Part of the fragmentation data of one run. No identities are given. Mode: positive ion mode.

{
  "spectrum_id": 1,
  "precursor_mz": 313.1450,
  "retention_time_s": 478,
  "msms": {"57.074": 130,"71.086": 89,"81.072": 77,"91.056": 467,"95.087": 58,"149.022": 1000,"205.084": 227,"239.238": 166,"257.244": 103,"313.146": 631}
}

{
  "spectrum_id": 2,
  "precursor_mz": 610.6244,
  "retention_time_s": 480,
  "msms": {"313.267": 475,"326.307": 171,"354.365": 178,"575.482": 292,"575.505": 768,"575.522": 303,"575.555": 530,"593.537": 1000,"593.611": 539,"610.626": 346}
}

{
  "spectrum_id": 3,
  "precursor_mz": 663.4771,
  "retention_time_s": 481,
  "msms": {"327.075": 20,"341.306": 28,"342.308": 34,"383.142": 55,"439.200": 208,"495.264": 724,"551.327": 819,"607.390": 1000,"628.533": 49,"646.559": 22}
}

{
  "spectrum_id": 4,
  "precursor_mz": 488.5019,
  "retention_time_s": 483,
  "msms": {"88.114": 49,"89.065": 74,"107.071": 473,"289.264": 122,"289.288": 89,"327.240": 47,"430.371": 81,"471.341": 113,"471.486": 695,"488.502": 1000}
}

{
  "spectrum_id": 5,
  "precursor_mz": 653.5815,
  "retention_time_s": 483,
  "msms": {"59.064": 906,"355.270": 303,"356.280": 395,"356.299": 425,"380.299": 251,"548.470": 75,"604.569": 475,"618.555": 1000,"618.602": 309,"635.616": 324}
}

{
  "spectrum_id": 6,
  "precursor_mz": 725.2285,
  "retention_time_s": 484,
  "msms": {"59.064": 283,"335.116": 52,"335.138": 140,"542.491": 134,"643.508": 741,"643.531": 998,"665.458": 370,"665.484": 395,"666.472": 197,"725.234": 1000}
}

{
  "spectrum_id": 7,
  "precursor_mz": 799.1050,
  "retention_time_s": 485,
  "msms": {"184.073": 88,"264.268": 281,"600.608": 113,"602.641": 30,"618.622": 312,"619.631": 34,"636.621": 73,"780.672": 1000,"781.680": 98,"799.109": 55}
}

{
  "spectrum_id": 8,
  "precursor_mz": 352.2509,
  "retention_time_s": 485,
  "msms": {"74.098": 1000,"149.020": 62,"352.255": 607}
}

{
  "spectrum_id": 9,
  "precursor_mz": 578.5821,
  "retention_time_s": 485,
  "msms": {"121.105": 7,"266.286": 215,"266.319": 17,"284.300": 59,"301.135": 25,"312.329": 54,"560.575": 304,"561.359": 24,"561.538": 15,"578.586": 1000}
}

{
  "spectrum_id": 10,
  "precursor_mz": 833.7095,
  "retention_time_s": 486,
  "msms": {"184.073": 111,"650.506": 18,"650.536": 12,"650.579": 27,"774.508": 18,"774.569": 45,"774.609": 10,"775.630": 10,"798.666": 22,"833.702": 1000}
}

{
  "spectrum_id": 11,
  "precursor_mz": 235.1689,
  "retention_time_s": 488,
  "msms": {"57.075": 105,"91.057": 34,"179.104": 141,"235.172": 1000}
}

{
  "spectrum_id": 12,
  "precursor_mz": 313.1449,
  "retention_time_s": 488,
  "msms": {"91.056": 962,"149.023": 1000,"205.085": 408,"239.062": 112,"245.217": 68,"277.177": 48,"295.222": 37,"296.168": 50,"296.182": 50,"313.146": 656}
}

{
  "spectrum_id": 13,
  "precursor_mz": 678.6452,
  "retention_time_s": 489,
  "msms": {"59.063": 63,"379.295": 73,"381.300": 138,"383.314": 54,"545.450": 51,"580.536": 178,"601.518": 89,"661.439": 135,"661.470": 55,"678.645": 1000}
}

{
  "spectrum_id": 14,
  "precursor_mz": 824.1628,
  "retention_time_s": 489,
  "msms": {"146.981": 30,"184.072": 37,"640.597": 702,"641.599": 210,"750.524": 19,"764.587": 1000,"765.493": 36,"765.598": 466,"822.047": 24,"824.172": 106}
}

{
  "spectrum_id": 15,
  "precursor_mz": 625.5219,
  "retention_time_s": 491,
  "msms": {"59.062": 1000,"496.266": 334,"576.529": 360,"590.567": 547,"594.594": 183,"625.522": 643}
}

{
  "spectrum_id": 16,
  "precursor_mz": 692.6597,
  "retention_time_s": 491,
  "msms": {"59.063": 54,"301.141": 125,"302.147": 91,"369.361": 9,"413.265": 332,"414.270": 473,"616.616": 27,"627.292": 12,"675.650": 13,"692.665": 1000}
}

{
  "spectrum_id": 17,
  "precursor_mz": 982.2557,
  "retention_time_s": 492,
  "msms": {"281.051": 33,"297.083": 15,"341.018": 36,"355.070": 142,"371.100": 179,"429.088": 76,"445.121": 119,"503.108": 19,"519.141": 23,"982.259": 1000}
}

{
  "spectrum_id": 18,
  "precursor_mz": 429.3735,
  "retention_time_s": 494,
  "msms": {"59.065": 17,"149.093": 18,"163.115": 41,"165.090": 336,"189.127": 47,"191.095": 13,"205.118": 51,"289.222": 33,"401.345": 20,"429.371": 1000}
}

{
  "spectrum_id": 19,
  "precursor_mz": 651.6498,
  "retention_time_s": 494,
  "msms": {"59.063": 63,"310.315": 24,"593.623": 25,"601.609": 17,"616.548": 43,"616.597": 34,"633.629": 44,"649.554": 18,"651.645": 1000}
}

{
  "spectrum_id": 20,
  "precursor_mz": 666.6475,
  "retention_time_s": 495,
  "msms": {"59.063": 49,"282.277": 14,"337.274": 44,"369.336": 63,"554.338": 17,"631.558": 264,"648.627": 118,"648.663": 19,"649.618": 15,"666.641": 1000}
}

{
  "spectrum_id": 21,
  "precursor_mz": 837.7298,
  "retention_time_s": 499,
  "msms": {"654.615": 489,"778.607": 1000,"835.005": 44}
}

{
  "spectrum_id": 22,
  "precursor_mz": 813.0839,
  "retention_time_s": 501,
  "msms": {"184.073": 24,"264.268": 228,"282.279": 25,"602.619": 21,"614.624": 109,"632.633": 460,"633.637": 18,"650.648": 68,"794.685": 1000,"795.691": 58}
}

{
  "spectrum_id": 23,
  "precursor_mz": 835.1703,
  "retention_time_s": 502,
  "msms": {"392.382": 6,"614.626": 16,"615.621": 12,"632.626": 16,"633.632": 17,"652.606": 14,"794.578": 10,"805.632": 47,"832.571": 13,"835.171": 1000}
}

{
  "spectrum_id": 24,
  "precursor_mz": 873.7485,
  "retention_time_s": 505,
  "msms": {"184.072": 124,"786.600": 23,"814.580": 44,"815.698": 1000}
}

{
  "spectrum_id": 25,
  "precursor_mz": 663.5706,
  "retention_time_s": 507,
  "msms": {"295.225": 67,"369.348": 355,"383.138": 57,"439.203": 200,"477.446": 25,"495.266": 696,"551.326": 712,"607.391": 1000,"645.632": 29,"663.563": 429}
}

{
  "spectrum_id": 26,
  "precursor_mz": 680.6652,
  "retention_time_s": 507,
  "msms": {"59.063": 112,"381.299": 54,"383.316": 66,"495.265": 142,"551.326": 168,"575.503": 44,"604.600": 35,"607.389": 247,"663.452": 1000,"680.666": 897}
}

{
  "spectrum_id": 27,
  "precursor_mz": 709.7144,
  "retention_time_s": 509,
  "msms": {"59.063": 28,"88.113": 230,"496.259": 40,"552.345": 31,"604.590": 79,"604.619": 49,"622.619": 57,"692.503": 13,"692.659": 19,"709.713": 1000}
}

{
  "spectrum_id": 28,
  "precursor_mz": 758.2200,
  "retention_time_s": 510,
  "msms": {"147.064": 21,"184.072": 18,"221.084": 45,"281.051": 201,"341.017": 90,"355.068": 73,"415.037": 71,"429.088": 122,"503.107": 190,"758.220": 1000}
}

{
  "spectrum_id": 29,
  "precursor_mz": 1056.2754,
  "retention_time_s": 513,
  "msms": {"266.997": 14,"281.049": 23,"341.017": 32,"355.069": 106,"371.101": 171,"429.086": 78,"445.121": 104,"503.105": 14,"519.139": 22,"1056.275": 1000}
}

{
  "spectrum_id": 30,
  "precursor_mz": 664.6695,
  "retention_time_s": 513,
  "msms": {"59.062": 77,"440.207": 106,"495.262": 176,"496.265": 436,"551.332": 111,"552.329": 467,"607.388": 73,"608.393": 794,"646.642": 411,"664.668": 1000}
}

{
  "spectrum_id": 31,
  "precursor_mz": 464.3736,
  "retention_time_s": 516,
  "msms": {"74.098": 708,"88.117": 55,"222.019": 58,"425.330": 40,"425.820": 60,"429.105": 40,"431.085": 61,"434.341": 173,"447.114": 103,"464.377": 1000}
}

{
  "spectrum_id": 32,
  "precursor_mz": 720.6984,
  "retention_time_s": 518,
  "msms": {"59.063": 56,"88.113": 17,"184.075": 44,"369.348": 154,"579.533": 472,"619.632": 24,"644.644": 28,"702.546": 29,"703.553": 30,"720.699": 1000}
}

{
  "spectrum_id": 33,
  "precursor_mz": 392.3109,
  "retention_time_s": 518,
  "msms": {"71.088": 33,"113.133": 31,"149.023": 1000,"150.026": 507,"167.033": 147,"168.038": 75,"261.147": 27,"262.155": 23,"279.159": 49,"280.164": 90}
}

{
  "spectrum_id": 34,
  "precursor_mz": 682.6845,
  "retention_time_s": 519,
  "msms": {"465.392": 81,"493.426": 68,"496.272": 59,"497.275": 81,"553.333": 119,"608.406": 42,"609.398": 183,"619.617": 63,"665.460": 1000,"682.678": 345}
}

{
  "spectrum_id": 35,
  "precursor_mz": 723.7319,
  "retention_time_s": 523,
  "msms": {"59.064": 97,"88.113": 160,"369.351": 525,"370.357": 671,"551.333": 86,"607.386": 150,"608.574": 80,"663.454": 1000,"706.516": 109,"723.731": 849}
}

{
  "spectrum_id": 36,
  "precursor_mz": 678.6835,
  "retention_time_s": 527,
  "msms": {"59.063": 96,"580.522": 48,"580.540": 81,"643.545": 86,"643.617": 99,"660.657": 79,"660.690": 40,"661.437": 54,"661.467": 53,"678.686": 1000}
}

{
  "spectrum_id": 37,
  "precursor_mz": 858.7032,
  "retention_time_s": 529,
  "msms": {"184.071": 31,"547.469": 44,"561.453": 58,"587.466": 26,"601.515": 32,"613.483": 72,"793.548": 31,"823.682": 56,"841.693": 243,"858.707": 1000}
}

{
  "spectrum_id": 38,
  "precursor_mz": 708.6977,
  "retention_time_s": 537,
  "msms": {"59.063": 87,"409.332": 107,"411.347": 219,"435.343": 295,"437.359": 116,"463.384": 55,"549.486": 575,"575.503": 126,"603.526": 79,"708.691": 1000}
}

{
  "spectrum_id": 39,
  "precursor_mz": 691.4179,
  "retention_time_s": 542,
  "msms": {"301.140": 348,"347.176": 12,"403.235": 11,"413.265": 1000,"459.304": 14,"691.410": 335}
}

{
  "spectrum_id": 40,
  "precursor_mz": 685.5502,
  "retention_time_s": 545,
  "msms": {"369.349": 102,"411.347": 294,"412.348": 417,"439.374": 367,"440.378": 670,"467.408": 482,"468.411": 1000,"495.439": 140,"496.440": 397,"524.474": 210}
}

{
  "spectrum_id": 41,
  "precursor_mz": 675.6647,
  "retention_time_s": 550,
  "msms": {"360.351": 247,"638.578": 12,"640.626": 1000,"658.639": 42,"675.664": 105}
}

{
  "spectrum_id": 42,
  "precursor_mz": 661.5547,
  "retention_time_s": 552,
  "msms": {"275.196": 71,"278.284": 68,"293.209": 177,"293.302": 71,"362.365": 90,"363.363": 72,"369.351": 1000,"641.629": 136,"643.637": 896,"661.546": 628}
}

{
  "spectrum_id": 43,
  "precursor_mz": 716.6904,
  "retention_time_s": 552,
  "msms": {"59.063": 229,"699.582": 15,"699.613": 7,"714.403": 6,"716.692": 1000}
}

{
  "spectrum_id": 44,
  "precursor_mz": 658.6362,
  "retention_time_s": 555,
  "msms": {"360.352": 169,"640.629": 1000,"658.641": 125}
}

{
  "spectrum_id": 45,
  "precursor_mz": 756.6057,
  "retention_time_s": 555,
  "msms": {"184.072": 22,"337.241": 140,"355.263": 6,"360.357": 7,"397.287": 15,"416.309": 8,"688.556": 8,"696.513": 7,"696.582": 221,"756.606": 1000}
}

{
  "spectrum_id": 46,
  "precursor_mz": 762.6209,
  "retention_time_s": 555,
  "msms": {"463.378": 569,"465.394": 1000,"467.405": 189,"491.409": 396,"517.425": 216,"545.458": 336,"573.485": 322,"601.518": 592,"680.624": 366,"745.629": 209}
}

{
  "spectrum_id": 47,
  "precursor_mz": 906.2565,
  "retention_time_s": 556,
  "msms": {"221.085": 47,"281.050": 49,"295.103": 20,"341.018": 57,"355.070": 157,"415.038": 15,"429.090": 233,"503.104": 26,"889.232": 20,"906.258": 1000}
}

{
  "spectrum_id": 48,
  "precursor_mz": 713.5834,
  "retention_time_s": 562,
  "msms": {"183.174": 19,"345.239": 55,"439.378": 292,"440.381": 478,"467.407": 317,"468.414": 628,"495.440": 449,"496.445": 1000,"523.469": 35,"524.474": 133}
}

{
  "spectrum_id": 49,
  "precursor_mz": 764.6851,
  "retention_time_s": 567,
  "msms": {"102.128": 44,"465.392": 102,"467.408": 184,"491.409": 87,"493.422": 129,"519.438": 148,"521.456": 60,"547.471": 200,"575.501": 107,"764.674": 1000}
}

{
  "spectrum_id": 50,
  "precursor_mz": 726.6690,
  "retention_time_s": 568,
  "msms": {"88.112": 28,"453.393": 86,"467.406": 116,"481.428": 135,"495.433": 22,"509.453": 114,"537.476": 41,"685.422": 33,"685.448": 60,"726.664": 1000}
}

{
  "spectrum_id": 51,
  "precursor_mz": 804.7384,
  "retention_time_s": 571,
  "msms": {"184.072": 167,"413.266": 1000,"414.270": 970,"523.524": 152,"531.399": 157,"577.514": 227,"621.489": 308,"745.474": 358,"786.750": 145,"787.658": 215}
}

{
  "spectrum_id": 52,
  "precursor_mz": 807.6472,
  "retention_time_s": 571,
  "msms": {"59.063": 35,"184.072": 29,"550.489": 16,"577.521": 12,"578.521": 33,"624.560": 9,"748.502": 8,"748.574": 7,"790.683": 9,"807.647": 1000}
}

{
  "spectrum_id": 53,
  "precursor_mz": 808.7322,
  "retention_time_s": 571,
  "msms": {"88.113": 223,"184.072": 338,"523.477": 226,"549.485": 209,"551.503": 307,"577.519": 1000,"625.520": 269,"749.496": 158,"749.528": 119,"791.667": 105}
}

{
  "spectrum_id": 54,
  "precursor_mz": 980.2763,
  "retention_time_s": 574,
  "msms": {"221.084": 34,"281.050": 78,"295.104": 15,"341.016": 33,"355.070": 84,"415.038": 19,"429.088": 128,"503.107": 110,"963.250": 20,"980.276": 1000}
}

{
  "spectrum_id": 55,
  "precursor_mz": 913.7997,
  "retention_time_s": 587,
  "msms": {"578.522": 34,"600.501": 42,"601.517": 514,"602.521": 1000,"603.531": 256,"604.537": 520,"614.486": 69,"626.519": 55,"878.729": 49,"896.738": 498}
}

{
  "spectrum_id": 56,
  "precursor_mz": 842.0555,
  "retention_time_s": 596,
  "msms": {"547.469": 998,"549.482": 1000}
}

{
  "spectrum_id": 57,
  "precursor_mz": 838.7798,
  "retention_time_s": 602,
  "msms": {"88.113": 155,"184.075": 12,"522.466": 9,"523.473": 16,"550.505": 12,"551.505": 104,"579.529": 32,"579.548": 13,"821.718": 12,"838.773": 1000}
}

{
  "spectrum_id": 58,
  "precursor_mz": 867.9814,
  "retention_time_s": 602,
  "msms": {"88.114": 638,"89.116": 235,"550.497": 421,"563.793": 380,"564.796": 543,"579.521": 1000,"580.520": 478,"580.546": 423,"612.897": 380,"799.688": 235}
}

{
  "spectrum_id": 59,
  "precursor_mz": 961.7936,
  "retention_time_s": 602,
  "msms": {"59.063": 46,"875.708": 5,"876.714": 65,"901.721": 141,"903.732": 62,"944.802": 8,"961.795": 1000}
}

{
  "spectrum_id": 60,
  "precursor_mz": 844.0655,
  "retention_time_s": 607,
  "msms": {"184.076": 428,"261.225": 314,"523.462": 1000,"546.547": 681,"547.487": 341,"577.524": 817,"601.519": 357,"741.746": 397,"811.805": 277,"825.734": 977}
}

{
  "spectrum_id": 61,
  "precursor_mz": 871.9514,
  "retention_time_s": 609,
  "msms": {"550.490": 106,"551.504": 141,"552.502": 305,"573.486": 272,"575.500": 1000,"598.487": 232,"599.501": 637,"601.515": 222,"854.732": 198,"855.738": 336}
}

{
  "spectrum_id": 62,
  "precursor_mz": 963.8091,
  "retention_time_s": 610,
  "msms": {"59.062": 54,"601.513": 8,"878.724": 124,"903.732": 25,"905.740": 10,"963.804": 1000}
}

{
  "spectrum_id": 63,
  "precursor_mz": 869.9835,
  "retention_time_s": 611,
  "msms": {"264.262": 588,"265.268": 1000,"266.282": 486,"551.492": 524,"587.576": 271,"599.495": 547,"782.561": 625,"782.592": 521,"851.820": 217,"852.792": 217}
}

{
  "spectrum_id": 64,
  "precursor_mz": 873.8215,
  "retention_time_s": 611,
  "msms": {"573.486": 353,"574.489": 479,"575.500": 698,"576.504": 912,"577.517": 386,"578.519": 401,"599.500": 591,"600.504": 824,"602.519": 384,"856.743": 1000}
}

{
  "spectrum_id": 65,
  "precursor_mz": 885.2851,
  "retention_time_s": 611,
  "msms": {"264.267": 151,"563.499": 501,"580.834": 319,"586.593": 182,"612.881": 185,"866.833": 1000,"867.735": 201,"867.838": 188,"877.729": 239,"885.290": 977}
}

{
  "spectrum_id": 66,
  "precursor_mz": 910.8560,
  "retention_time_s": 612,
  "msms": {"563.500": 184,"589.517": 496,"611.499": 227,"612.602": 172,"613.517": 148,"625.519": 127,"637.517": 138,"651.534": 114,"892.845": 1000,"893.757": 382}
}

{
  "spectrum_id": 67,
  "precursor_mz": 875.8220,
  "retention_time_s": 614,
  "msms": {"575.500": 612,"576.505": 1000,"577.514": 600,"578.519": 843,"579.523": 252,"580.525": 193,"601.513": 601,"602.519": 896,"604.534": 211,"858.756": 474}
}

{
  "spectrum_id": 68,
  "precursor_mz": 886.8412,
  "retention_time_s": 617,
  "msms": {"575.502": 51,"587.503": 732,"589.518": 1000,"591.534": 126,"599.503": 575,"601.518": 664,"603.532": 72,"613.518": 77,"851.748": 62,"869.759": 480}
}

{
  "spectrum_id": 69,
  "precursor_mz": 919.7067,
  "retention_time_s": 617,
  "msms": {"88.113": 617,"89.116": 65,"603.532": 37,"604.536": 72,"612.882": 25,"613.888": 527,"614.893": 1000,"615.900": 55,"853.728": 27,"919.704": 191}
}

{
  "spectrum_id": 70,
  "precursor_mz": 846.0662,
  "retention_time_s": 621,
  "msms": {"184.074": 869,"267.270": 175,"548.478": 1000,"572.469": 255,"574.614": 512,"599.500": 261,"600.504": 523,"828.811": 922}
}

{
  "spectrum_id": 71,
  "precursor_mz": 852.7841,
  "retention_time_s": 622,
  "msms": {"551.494": 46,"552.501": 72,"553.507": 100,"554.514": 81,"555.512": 45,"576.510": 42,"577.511": 120,"578.513": 196,"579.520": 146,"852.783": 1000}
}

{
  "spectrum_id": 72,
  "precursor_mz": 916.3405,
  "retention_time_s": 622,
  "msms": {"609.925": 10,"610.872": 146,"611.877": 851,"612.883": 822,"613.889": 458,"614.893": 66,"913.411": 23,"916.336": 1000}
}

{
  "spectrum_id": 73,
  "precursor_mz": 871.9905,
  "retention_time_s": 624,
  "msms": {"573.475": 408,"574.499": 996,"575.507": 392,"576.486": 617,"598.484": 1000,"601.501": 430,"601.526": 459,"615.616": 435,"854.693": 512,"854.746": 410}
}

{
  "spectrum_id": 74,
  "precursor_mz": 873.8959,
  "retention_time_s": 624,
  "msms": {"573.491": 148,"574.490": 171,"575.501": 1000,"576.506": 663,"577.516": 770,"599.507": 166,"600.504": 430,"601.515": 783,"856.746": 293,"857.757": 218}
}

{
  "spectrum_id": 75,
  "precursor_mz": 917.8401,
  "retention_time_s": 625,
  "msms": {"59.063": 11,"611.876": 50,"612.885": 607,"613.891": 1000,"614.895": 113}
}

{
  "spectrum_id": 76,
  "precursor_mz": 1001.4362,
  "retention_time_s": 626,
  "msms": {"102.129": 179,"103.085": 9,"601.520": 9,"627.529": 13,"651.523": 23,"654.554": 10,"656.556": 10,"700.532": 14,"919.303": 16,"1001.433": 1000}
}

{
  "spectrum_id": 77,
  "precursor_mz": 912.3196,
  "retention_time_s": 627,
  "msms": {"591.535": 121,"607.850": 135,"608.858": 163,"609.864": 168,"610.874": 104,"611.882": 72,"612.896": 37,"894.867": 49,"905.757": 48,"912.312": 1000}
}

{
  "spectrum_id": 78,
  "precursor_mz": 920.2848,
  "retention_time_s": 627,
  "msms": {"613.892": 309,"614.893": 828,"615.896": 1000,"616.887": 29,"616.911": 35,"632.871": 16,"903.344": 18}
}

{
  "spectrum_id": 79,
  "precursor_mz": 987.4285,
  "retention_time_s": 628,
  "msms": {"88.113": 118,"829.714": 66,"829.746": 28,"882.847": 44,"905.704": 32,"905.718": 67,"905.754": 447,"905.788": 91,"929.767": 66,"987.416": 1000}
}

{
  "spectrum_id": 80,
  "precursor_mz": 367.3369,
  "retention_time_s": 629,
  "msms": {"88.113": 1000,"89.116": 351,"145.100": 30,"159.116": 51,"213.167": 29,"215.180": 30,"241.194": 34,"259.242": 39,"322.309": 36,"367.337": 663}
}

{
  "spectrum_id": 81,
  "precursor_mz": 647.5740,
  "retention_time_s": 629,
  "msms": {"135.116": 22,"278.288": 16,"359.285": 29,"365.297": 24,"367.336": 33,"369.342": 148,"369.366": 30,"439.354": 26,"629.686": 31,"647.575": 1000}
}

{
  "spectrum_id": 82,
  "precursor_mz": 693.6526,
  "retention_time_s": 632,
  "msms": {"161.132": 25,"162.135": 20,"175.145": 18,"259.239": 17,"260.244": 18,"369.348": 281,"370.353": 874,"371.358": 1000,"372.360": 466,"676.604": 41}
}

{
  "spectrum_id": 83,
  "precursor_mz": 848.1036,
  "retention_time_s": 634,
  "msms": {"549.478": 971,"549.510": 496,"550.480": 781,"574.497": 1000,"575.505": 616,"576.500": 508,"577.523": 770,"602.493": 757,"602.545": 490,"830.826": 697}
}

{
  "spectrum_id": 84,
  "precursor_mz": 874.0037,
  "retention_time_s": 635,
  "msms": {"574.495": 252,"575.501": 460,"576.506": 1000,"577.518": 121,"578.532": 106,"599.504": 213,"600.504": 533,"601.521": 144,"602.515": 276,"856.747": 492}
}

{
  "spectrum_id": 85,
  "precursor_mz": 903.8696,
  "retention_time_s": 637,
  "msms": {"576.507": 57,"578.523": 80,"601.519": 458,"602.522": 665,"603.533": 734,"604.536": 1000,"605.551": 422,"606.552": 623,"630.555": 151,"886.795": 338}
}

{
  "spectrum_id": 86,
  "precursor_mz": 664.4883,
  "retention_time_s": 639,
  "msms": {"369.351": 1000,"496.270": 298,"551.329": 150,"552.327": 239,"552.354": 117,"607.399": 149,"608.398": 373,"608.436": 96,"629.529": 235,"647.585": 223}
}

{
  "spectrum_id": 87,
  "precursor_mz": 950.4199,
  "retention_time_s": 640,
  "msms": {"605.553": 35,"612.873": 57,"613.889": 462,"614.882": 52,"629.555": 37,"644.941": 95,"645.947": 1000,"646.935": 63,"646.962": 44,"677.568": 81}
}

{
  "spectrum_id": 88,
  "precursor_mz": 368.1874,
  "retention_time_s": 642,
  "msms": {"88.113": 1000,"89.115": 515,"90.121": 59,"101.057": 31,"102.129": 29,"135.117": 37,"147.116": 42,"189.162": 33,"215.181": 32,"351.234": 55}
}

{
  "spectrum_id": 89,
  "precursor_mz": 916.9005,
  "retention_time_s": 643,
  "msms": {"589.517": 87,"591.532": 91,"601.517": 255,"603.533": 537,"615.531": 223,"617.549": 1000,"619.564": 420,"629.547": 156,"643.561": 61,"899.805": 131}
}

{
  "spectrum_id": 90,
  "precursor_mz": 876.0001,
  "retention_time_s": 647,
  "msms": {"575.506": 387,"576.506": 1000,"577.517": 408,"578.520": 790,"601.519": 454,"602.524": 971,"603.526": 100,"604.543": 68,"858.725": 39,"858.766": 142}
}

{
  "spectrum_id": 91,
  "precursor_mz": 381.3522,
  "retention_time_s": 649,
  "msms": {"60.082": 26,"102.127": 1000,"103.130": 344,"135.119": 33,"149.136": 25,"161.134": 35,"173.136": 21,"299.276": 20,"311.274": 24,"381.350": 330}
}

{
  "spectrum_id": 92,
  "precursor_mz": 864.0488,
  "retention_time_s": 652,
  "msms": {"563.543": 495,"564.537": 1000,"577.517": 103,"578.517": 282,"579.526": 60,"589.552": 521,"590.555": 930,"604.534": 78,"846.782": 74,"846.808": 166}
}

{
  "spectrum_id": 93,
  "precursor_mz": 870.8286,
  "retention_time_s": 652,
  "msms": {"579.535": 25,"580.537": 117,"581.542": 294,"582.544": 380,"583.546": 255,"870.831": 1000}
}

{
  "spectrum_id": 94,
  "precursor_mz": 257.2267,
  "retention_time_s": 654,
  "msms": {"91.057": 67,"95.092": 63,"131.079": 149,"135.120": 76,"147.112": 66,"161.134": 129,"173.130": 451,"201.166": 123,"215.142": 79,"257.226": 1000}
}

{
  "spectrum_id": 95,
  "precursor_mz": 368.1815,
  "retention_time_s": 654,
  "msms": {"88.113": 1000,"89.115": 195,"89.122": 109,"90.120": 41,"101.056": 44,"161.137": 33,"199.971": 49,"217.190": 64,"259.243": 42,"287.266": 59}
}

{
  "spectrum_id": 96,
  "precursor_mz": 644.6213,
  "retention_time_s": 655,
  "msms": {"135.116": 29,"149.131": 18,"243.214": 20,"260.246": 27,"369.348": 346,"370.354": 1000,"371.358": 853,"459.281": 80,"627.466": 35,"644.625": 524}
}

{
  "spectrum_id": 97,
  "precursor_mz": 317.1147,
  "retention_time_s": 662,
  "msms": {"98.976": 12,"102.129": 63,"132.072": 29,"256.964": 220,"317.113": 1000}
}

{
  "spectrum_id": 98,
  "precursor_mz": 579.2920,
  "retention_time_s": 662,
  "msms": {"301.141": 1000,"579.293": 217}
}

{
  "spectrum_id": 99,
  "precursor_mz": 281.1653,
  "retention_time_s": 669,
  "msms": {"121.028": 38,"122.032": 30,"123.033": 30,"149.023": 530,"150.027": 825,"151.028": 1000,"205.089": 46,"206.089": 96,"207.091": 200,"281.167": 248}
}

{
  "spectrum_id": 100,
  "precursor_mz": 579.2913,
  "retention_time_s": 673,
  "msms": {"301.141": 1000,"579.292": 200}
}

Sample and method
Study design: Tibialis anterior muscle from wild type mice and mdx/mTR mice, a model of muscular dystrophy, was profiled by metabolomics and shotgun lipidomics. The two genotype groups (6 mice each) are compared.
Method: positive mode
Run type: pooled QC
Project: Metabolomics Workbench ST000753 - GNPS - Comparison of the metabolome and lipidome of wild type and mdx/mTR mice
